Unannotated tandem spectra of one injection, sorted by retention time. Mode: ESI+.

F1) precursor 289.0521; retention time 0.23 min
```
101.008; 7
115.025; 20
127.023; 11
131.002; 5
133.034; 45
134.037; 6
143.020; 15
145.035; 12
147.017; 7
151.044; 16
157.035; 5
159.026; 7
161.029; 7
175.046; 100
176.047; 17
177.042; 7
184.045; 6
189.061; 8
191.041; 6
201.037; 14
247.044; 7
289.053; 35
```

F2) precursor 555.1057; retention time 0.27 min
```
175.045; 36
176.046; 8
177.043; 4
189.062; 6
191.041; 3
201.028; 3
217.057; 4
219.036; 5
247.043; 4
261.046; 31
262.047; 6
263.047; 4
289.053; 100
290.055; 8
307.051; 3
```

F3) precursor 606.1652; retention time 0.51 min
```
120.081; 80
121.084; 13
149.060; 5
150.062; 4
166.086; 100
167.090; 8
263.002; 3
```

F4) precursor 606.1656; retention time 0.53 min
```
120.081; 79
121.084; 6
149.061; 5
166.086; 100
167.089; 23
323.141; 4
```

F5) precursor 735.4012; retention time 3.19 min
```
126.056; 9
141.100; 5
169.097; 15
195.113; 5
204.086; 7
257.086; 5
266.154; 18
274.140; 17
294.183; 5
295.182; 4
337.228; 10
365.219; 10
371.193; 100
372.193; 22
373.210; 4
437.175; 5
664.379; 7
735.404; 19
```

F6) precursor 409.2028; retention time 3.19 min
```
120.081; 5
123.080; 6
136.076; 7
149.074; 7
153.052; 5
166.085; 7
198.060; 15
219.028; 10
223.093; 12
235.134; 6
237.114; 7
251.124; 7
266.095; 10
281.112; 12
292.158; 7
314.096; 30
322.142; 6
349.195; 7
391.194; 100
392.204; 13
407.195; 9
409.201; 67
```

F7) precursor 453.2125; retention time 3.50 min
```
165.090; 9
265.100; 4
267.122; 10
267.156; 4
269.135; 4
333.141; 5
393.213; 29
394.212; 6
435.227; 5
451.215; 100
453.210; 30
```

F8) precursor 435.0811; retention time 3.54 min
```
132.085; 3
133.085; 6
181.083; 3
303.142; 8
320.178; 4
333.139; 4
338.095; 4
355.125; 100
356.128; 18
357.126; 3
435.078; 4
```

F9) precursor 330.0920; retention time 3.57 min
```
98.097; 8
155.014; 4
171.025; 3
219.027; 100
233.105; 5
316.117; 61
```

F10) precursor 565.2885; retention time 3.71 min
```
95.049; 5
120.082; 6
123.082; 4
133.087; 4
182.121; 4
209.084; 3
265.110; 4
265.146; 5
267.125; 5
269.136; 5
275.146; 4
279.121; 5
295.154; 4
307.010; 4
309.169; 6
312.150; 4
313.163; 5
321.128; 4
323.153; 7
337.106; 5
438.189; 4
565.290; 100
```

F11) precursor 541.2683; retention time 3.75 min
```
481.266; 11
482.270; 3
539.274; 100
541.273; 24
```

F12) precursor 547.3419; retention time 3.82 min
```
87.045; 8
89.062; 68
131.073; 8
133.088; 100
134.092; 7
136.078; 3
175.100; 4
177.114; 25
267.162; 11
```

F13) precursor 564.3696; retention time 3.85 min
```
87.047; 12
89.062; 76
103.042; 32
120.085; 15
133.088; 76
177.117; 41
199.181; 11
213.043; 11
234.988; 9
249.117; 10
267.122; 14
267.162; 100
268.050; 11
268.168; 14
295.119; 13
301.142; 16
307.159; 11
309.146; 10
321.026; 10
323.155; 10
323.190; 12
470.296; 50
```

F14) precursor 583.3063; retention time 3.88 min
```
118.088; 4
197.084; 5
209.087; 12
237.118; 7
255.127; 6
267.123; 7
267.163; 100
268.166; 22
269.174; 4
277.112; 4
279.132; 4
288.071; 4
301.138; 4
323.157; 5
337.129; 6
337.170; 7
339.145; 12
341.164; 33
368.111; 4
525.299; 7
581.323; 7
583.309; 64
```

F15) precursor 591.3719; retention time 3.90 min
```
87.045; 3
89.062; 67
117.093; 6
131.073; 4
133.089; 100
134.091; 6
175.099; 6
177.116; 37
178.120; 3
181.086; 4
221.146; 4
267.162; 23
329.169; 7
341.160; 4
345.161; 4
```

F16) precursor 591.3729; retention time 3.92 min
```
89.063; 100
117.095; 6
133.089; 95
134.093; 5
177.116; 23
180.106; 11
183.068; 7
197.086; 8
209.083; 8
211.077; 7
267.122; 9
267.165; 16
269.147; 7
271.132; 10
277.116; 7
279.138; 7
291.125; 6
293.137; 9
307.154; 7
329.164; 10
345.158; 13
349.178; 7
```

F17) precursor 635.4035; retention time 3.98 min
```
87.047; 9
89.063; 60
90.067; 3
131.074; 8
133.090; 100
134.092; 7
175.104; 4
177.117; 28
221.145; 7
265.173; 4
329.169; 9
339.163; 3
343.185; 3
```

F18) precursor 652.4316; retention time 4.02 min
```
89.063; 47
103.043; 27
133.091; 100
177.118; 62
179.072; 20
183.069; 22
209.085; 29
214.043; 15
233.085; 22
245.081; 16
263.091; 18
265.100; 16
273.082; 16
329.170; 38
337.128; 21
341.167; 24
345.163; 26
351.184; 20
355.183; 16
427.183; 17
445.154; 20
635.402; 18
```

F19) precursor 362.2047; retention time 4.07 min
```
84.048; 23
89.065; 27
97.071; 23
107.088; 16
133.090; 18
137.087; 17
154.032; 17
156.147; 21
165.095; 18
182.094; 16
183.157; 29
189.049; 17
191.069; 30
201.053; 73
205.139; 21
206.121; 19
209.055; 21
235.032; 75
287.160; 19
303.147; 17
360.323; 33
362.207; 100
```

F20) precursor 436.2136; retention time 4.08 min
```
98.098; 3
113.029; 3
116.112; 10
141.025; 3
155.091; 7
157.070; 9
180.110; 6
183.087; 28
218.125; 4
253.153; 4
260.174; 100
261.178; 23
436.213; 27
```

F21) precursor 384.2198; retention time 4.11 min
```
89.064; 7
123.049; 2
129.057; 2
133.091; 6
161.070; 2
177.119; 3
179.133; 1
180.112; 3
189.050; 2
193.072; 1
195.107; 2
196.094; 2
207.066; 1
233.079; 2
251.093; 2
277.113; 1
287.161; 2
359.699; 2
381.214; 3
381.709; 6
382.216; 2
384.220; 100
```

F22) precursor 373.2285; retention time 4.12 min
```
87.048; 7
89.064; 100
90.068; 8
102.071; 16
123.045; 6
123.085; 8
131.076; 7
133.091; 54
162.098; 5
163.081; 6
173.083; 6
175.032; 5
175.062; 8
177.118; 36
179.075; 7
193.165; 6
199.102; 6
209.087; 7
217.108; 5
221.145; 6
233.163; 16
267.128; 11
```

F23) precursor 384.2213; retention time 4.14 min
```
95.090; 16
133.093; 24
151.078; 15
153.100; 16
161.071; 15
163.035; 18
164.083; 19
169.053; 14
183.070; 22
193.097; 17
209.090; 18
215.138; 26
241.133; 15
251.137; 16
255.131; 21
258.148; 100
259.152; 43
260.140; 49
261.142; 14
381.717; 14
382.216; 35
384.221; 90
```

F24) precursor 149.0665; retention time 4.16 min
```
77.042; 26
95.055; 12
105.039; 100
106.042; 8
149.066; 21
```

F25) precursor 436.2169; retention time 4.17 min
```
98.103; 4
113.028; 4
116.113; 9
141.025; 4
141.077; 3
155.093; 9
157.072; 8
183.089; 32
184.092; 6
207.063; 3
218.130; 6
233.087; 12
234.094; 6
251.090; 3
260.140; 3
260.176; 100
261.180; 17
302.189; 4
436.216; 34
```

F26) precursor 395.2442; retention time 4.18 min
```
73.031; 5
87.047; 9
89.064; 100
90.067; 7
102.069; 5
124.086; 8
133.091; 74
144.082; 9
145.022; 6
149.067; 6
161.001; 7
175.037; 5
177.120; 30
179.011; 7
197.020; 9
215.116; 6
221.148; 6
261.144; 6
267.065; 6
272.167; 7
277.159; 15
391.214; 8
```

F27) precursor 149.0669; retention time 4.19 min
```
77.043; 25
78.046; 3
95.054; 17
105.039; 100
106.042; 9
149.067; 16
```

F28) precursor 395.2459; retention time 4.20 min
```
73.033; 10
87.051; 15
89.065; 63
105.041; 16
131.006; 16
133.091; 100
135.087; 14
160.996; 12
163.036; 10
177.121; 35
179.009; 15
197.093; 11
217.118; 13
221.147; 15
224.116; 11
233.089; 13
249.054; 13
259.143; 13
274.101; 10
335.199; 11
375.225; 17
393.220; 11
```

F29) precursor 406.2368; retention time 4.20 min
```
89.066; 11
109.071; 5
121.046; 5
133.091; 5
139.014; 6
165.103; 5
171.041; 5
177.120; 11
179.012; 5
180.115; 8
183.036; 6
197.022; 9
197.056; 6
227.064; 5
233.090; 60
234.092; 11
267.065; 9
284.125; 11
349.182; 6
351.207; 5
403.727; 7
406.238; 100
```

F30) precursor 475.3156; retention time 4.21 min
```
70.070; 18
72.085; 4
120.087; 36
123.048; 4
180.114; 3
183.161; 5
219.161; 15
229.166; 100
230.169; 12
233.090; 20
234.093; 3
247.158; 3
263.138; 4
265.117; 11
267.135; 19
```

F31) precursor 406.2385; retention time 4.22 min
```
73.032; 25
80.057; 13
87.048; 11
89.064; 100
95.091; 6
102.073; 17
111.079; 21
123.088; 11
124.088; 16
133.092; 89
134.097; 5
137.063; 7
155.105; 5
165.099; 11
171.042; 6
177.121; 27
179.120; 5
180.118; 6
195.047; 6
233.089; 29
285.079; 5
406.237; 55
```

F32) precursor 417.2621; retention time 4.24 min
```
80.059; 5
87.047; 8
89.065; 100
123.047; 7
131.077; 9
133.093; 71
134.096; 7
137.065; 6
144.085; 6
165.098; 8
177.122; 36
183.070; 6
197.089; 8
209.091; 7
221.153; 6
223.106; 6
233.090; 25
245.063; 6
255.134; 11
261.144; 5
331.192; 7
347.184; 6
```

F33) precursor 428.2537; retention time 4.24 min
```
89.066; 7
123.052; 2
133.094; 4
144.086; 2
166.097; 2
177.122; 5
180.111; 2
189.052; 2
197.092; 2
208.068; 1
225.080; 1
233.083; 3
240.123; 2
251.093; 2
262.138; 2
277.112; 2
365.168; 2
375.219; 2
425.244; 12
425.745; 8
426.244; 2
428.253; 100
```

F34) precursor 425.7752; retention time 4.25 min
```
89.063; 100
103.045; 36
120.053; 18
123.052; 19
133.092; 57
177.121; 31
179.075; 26
195.109; 20
207.066; 27
209.088; 22
218.111; 17
223.111; 35
233.083; 18
251.104; 30
251.145; 18
267.133; 25
277.111; 33
303.140; 22
365.174; 19
403.232; 31
423.226; 18
424.262; 17
```

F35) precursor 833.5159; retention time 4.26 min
```
205.059; 1
209.089; 1
267.131; 1
281.151; 1
357.175; 1
387.218; 2
441.243; 1
445.228; 1
450.210; 1
455.234; 1
472.200; 1
489.254; 1
505.248; 2
574.147; 1
591.261; 1
833.514; 100
```

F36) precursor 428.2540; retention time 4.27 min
```
73.033; 14
80.061; 7
87.048; 8
89.065; 52
123.047; 7
133.093; 52
146.103; 9
177.122; 22
196.097; 8
209.088; 12
223.111; 8
233.086; 11
267.136; 14
300.153; 7
301.046; 18
301.149; 8
303.147; 11
414.138; 8
425.254; 11
425.745; 10
426.246; 8
428.254; 100
```

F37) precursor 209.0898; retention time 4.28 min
```
81.075; 8
95.053; 6
105.039; 100
105.076; 6
107.091; 6
121.109; 5
133.114; 4
134.114; 4
138.970; 6
139.015; 4
149.067; 46
150.071; 11
163.040; 4
```

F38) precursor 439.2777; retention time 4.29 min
```
73.034; 7
80.058; 6
87.049; 8
89.065; 100
102.074; 4
124.089; 4
129.026; 5
131.077; 4
133.093; 90
134.098; 5
144.085; 20
177.121; 49
180.113; 4
217.118; 4
221.150; 11
233.094; 6
267.135; 7
287.162; 6
305.175; 4
331.189; 6
347.187; 5
437.262; 6
```

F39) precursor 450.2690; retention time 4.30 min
```
89.065; 6
120.054; 1
133.093; 5
144.086; 1
166.099; 1
177.122; 3
196.097; 1
218.107; 1
233.086; 3
251.093; 1
262.144; 1
277.111; 1
293.157; 1
321.145; 1
425.250; 1
425.747; 1
430.134; 1
447.162; 1
447.260; 8
447.762; 6
448.258; 2
450.269; 100
```

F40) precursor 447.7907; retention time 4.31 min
```
89.065; 93
133.094; 100
139.016; 17
144.083; 14
166.097; 26
174.085; 15
177.068; 14
177.123; 63
180.112; 21
207.067; 17
221.149; 15
233.090; 36
237.123; 19
251.094; 42
277.108; 19
283.192; 15
284.151; 13
301.047; 26
321.146; 14
425.246; 41
425.747; 14
430.134; 47
```

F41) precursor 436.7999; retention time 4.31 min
```
73.034; 29
87.049; 27
89.066; 100
97.071; 19
102.074; 14
123.050; 22
124.088; 23
133.094; 83
137.066; 16
144.085; 25
177.124; 71
180.111; 24
185.091; 19
197.089; 16
209.089; 34
235.104; 15
249.163; 16
251.137; 26
263.141; 16
267.134; 19
310.151; 20
435.253; 53
```

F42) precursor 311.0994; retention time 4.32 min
```
92.055; 15
108.051; 32
127.058; 3
141.061; 3
154.071; 9
155.078; 8
156.021; 38
156.086; 100
157.089; 6
173.069; 9
218.036; 10
230.094; 4
245.118; 13
311.099; 19
```

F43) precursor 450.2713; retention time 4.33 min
```
73.033; 20
80.060; 9
87.049; 18
88.053; 4
89.065; 92
90.069; 9
102.074; 50
124.088; 24
133.094; 96
134.096; 7
155.107; 8
177.123; 36
178.126; 5
180.115; 5
233.089; 4
241.124; 4
251.140; 4
267.134; 6
301.054; 4
447.263; 11
447.766; 9
450.270; 100
```

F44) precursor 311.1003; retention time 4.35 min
```
92.056; 20
108.051; 39
127.058; 4
141.062; 5
154.071; 11
155.078; 8
156.021; 37
156.086; 100
157.089; 7
173.069; 9
218.036; 8
230.094; 5
245.118; 12
311.100; 15
```

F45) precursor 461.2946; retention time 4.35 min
```
73.035; 7
87.050; 7
89.065; 79
90.068; 5
102.074; 8
123.050; 8
123.088; 5
124.089; 5
131.079; 9
133.094; 100
134.099; 5
139.012; 4
144.086; 16
157.026; 5
166.099; 10
177.123; 44
178.128; 5
221.153; 7
222.158; 5
253.157; 5
255.139; 6
419.250; 7
```

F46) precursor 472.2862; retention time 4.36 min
```
89.066; 3
123.049; 2
123.089; 1
133.094; 7
177.123; 2
181.094; 1
197.091; 1
209.091; 2
221.153; 1
240.123; 1
251.095; 1
255.137; 1
285.177; 2
286.183; 3
343.188; 1
344.192; 5
345.198; 11
346.200; 2
469.279; 8
469.776; 6
470.283; 2
472.286; 100
```

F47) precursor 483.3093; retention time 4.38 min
```
73.033; 7
87.050; 4
89.066; 71
102.074; 13
124.089; 7
131.078; 6
133.095; 100
134.098; 7
144.086; 22
155.108; 5
166.100; 10
177.123; 58
178.127; 6
188.115; 5
221.152; 11
287.166; 6
331.194; 6
335.259; 6
375.221; 4
391.221; 6
410.297; 4
479.276; 4
```

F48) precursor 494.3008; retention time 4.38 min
```
89.066; 3
133.095; 4
144.086; 1
166.100; 1
177.124; 2
221.153; 1
491.291; 4
491.794; 3
492.293; 2
494.301; 100
```

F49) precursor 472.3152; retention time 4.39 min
```
73.034; 20
80.060; 21
87.051; 13
89.066; 92
90.068; 7
102.074; 34
124.089; 22
131.078; 6
133.095; 100
134.099; 7
146.103; 5
155.109; 5
177.123; 27
180.113; 6
209.091; 6
267.134; 5
285.180; 7
286.181; 12
344.193; 28
345.197; 48
346.202; 15
469.279; 7
```

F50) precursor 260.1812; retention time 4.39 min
```
74.065; 12
98.103; 8
115.060; 7
116.115; 34
123.089; 10
128.068; 13
129.077; 35
131.008; 8
141.078; 9
145.074; 8
153.076; 12
155.070; 12
155.096; 100
156.099; 14
157.075; 81
158.077; 15
165.033; 7
165.081; 21
183.092; 60
184.095; 7
218.131; 12
260.181; 63
```

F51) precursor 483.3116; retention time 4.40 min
```
73.033; 6
89.066; 93
90.070; 7
102.075; 12
124.089; 7
133.095; 100
134.099; 6
144.087; 13
166.101; 9
177.124; 52
178.127; 6
209.150; 6
221.154; 13
261.145; 6
267.137; 6
331.195; 5
335.256; 16
347.192; 6
375.222; 7
410.296; 13
463.281; 7
479.271; 6
```

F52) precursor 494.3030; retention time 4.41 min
```
89.066; 3
123.049; 1
133.095; 4
137.066; 1
139.018; 1
144.086; 1
166.099; 1
177.125; 4
188.116; 1
197.092; 1
209.094; 1
221.152; 1
223.107; 1
233.088; 1
240.125; 1
277.115; 1
303.137; 1
469.782; 1
491.293; 5
491.795; 4
492.297; 2
494.303; 100
```

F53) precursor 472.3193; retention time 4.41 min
```
73.034; 23
80.062; 13
87.048; 11
89.066; 68
102.075; 18
124.089; 10
133.096; 73
137.067; 8
146.103; 9
155.113; 9
177.124; 19
181.096; 15
197.092; 11
209.091; 18
237.126; 9
267.137; 12
285.174; 12
286.181; 25
344.195; 45
345.199; 100
346.202; 18
469.284; 14
```

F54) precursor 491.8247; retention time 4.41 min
```
73.034; 11
80.061; 21
87.051; 21
89.066; 77
102.075; 19
103.046; 10
111.081; 12
124.090; 23
133.094; 100
137.065; 13
144.088; 21
146.106; 8
177.125; 39
197.091; 10
221.152; 8
233.086; 10
255.139; 8
267.135; 13
269.160; 8
279.134; 8
329.180; 8
489.265; 9
```

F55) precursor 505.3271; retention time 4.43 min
```
80.061; 3
87.051; 8
89.066; 83
90.070; 4
102.075; 7
124.090; 8
131.079; 6
133.095; 100
134.100; 6
144.087; 27
166.101; 11
177.124; 43
178.128; 8
199.107; 4
221.153; 11
259.135; 3
287.168; 3
349.207; 3
375.225; 4
435.251; 5
463.280; 4
```

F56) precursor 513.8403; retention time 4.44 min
```
87.051; 8
89.066; 79
90.070; 6
131.079; 7
133.095; 100
144.087; 47
166.102; 21
177.125; 64
178.127; 7
188.117; 13
196.100; 6
221.153; 25
240.129; 12
251.101; 7
262.143; 6
267.140; 8
277.117; 12
331.196; 7
375.231; 6
491.296; 13
491.802; 7
```

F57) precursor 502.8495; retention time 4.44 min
```
73.034; 6
87.050; 7
89.066; 83
102.075; 7
117.100; 3
122.072; 4
124.088; 5
131.079; 6
133.095; 100
134.097; 5
144.087; 16
155.109; 4
166.102; 7
177.124; 50
221.154; 13
331.193; 5
347.191; 4
375.226; 4
391.225; 5
419.256; 4
463.286; 4
501.298; 10
```

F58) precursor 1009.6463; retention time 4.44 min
```
89.066; 1
133.099; 1
175.109; 1
180.113; 1
267.144; 1
507.157; 1
597.304; 1
1009.647; 100
```

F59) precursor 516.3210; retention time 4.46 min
```
73.034; 3
80.060; 5
87.051; 5
89.067; 22
90.070; 1
102.075; 8
124.090; 10
131.079; 2
133.096; 37
134.101; 2
144.088; 2
146.104; 5
155.110; 3
177.125; 13
178.129; 1
181.095; 1
221.154; 2
267.138; 1
513.308; 5
513.815; 3
514.309; 2
516.321; 100
```

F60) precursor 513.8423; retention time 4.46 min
```
73.034; 14
80.061; 14
87.052; 10
89.067; 89
90.070; 4
102.075; 29
111.081; 5
124.089; 27
131.081; 4
133.096; 100
134.099; 5
144.088; 3
146.104; 9
155.110; 5
177.125; 34
189.136; 4
209.090; 3
221.154; 5
267.145; 5
```

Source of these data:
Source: Homo sapiens
Mass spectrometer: maXis
Preparation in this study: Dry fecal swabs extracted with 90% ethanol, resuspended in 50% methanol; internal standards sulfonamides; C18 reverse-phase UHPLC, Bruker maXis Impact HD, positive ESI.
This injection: material: feces (swab extract); method: C18 RP-UHPLC, positive ESI, Bruker maXis Impact HD; extract: 90% ethanol, resuspended in 50% methanol
Study: feeding study
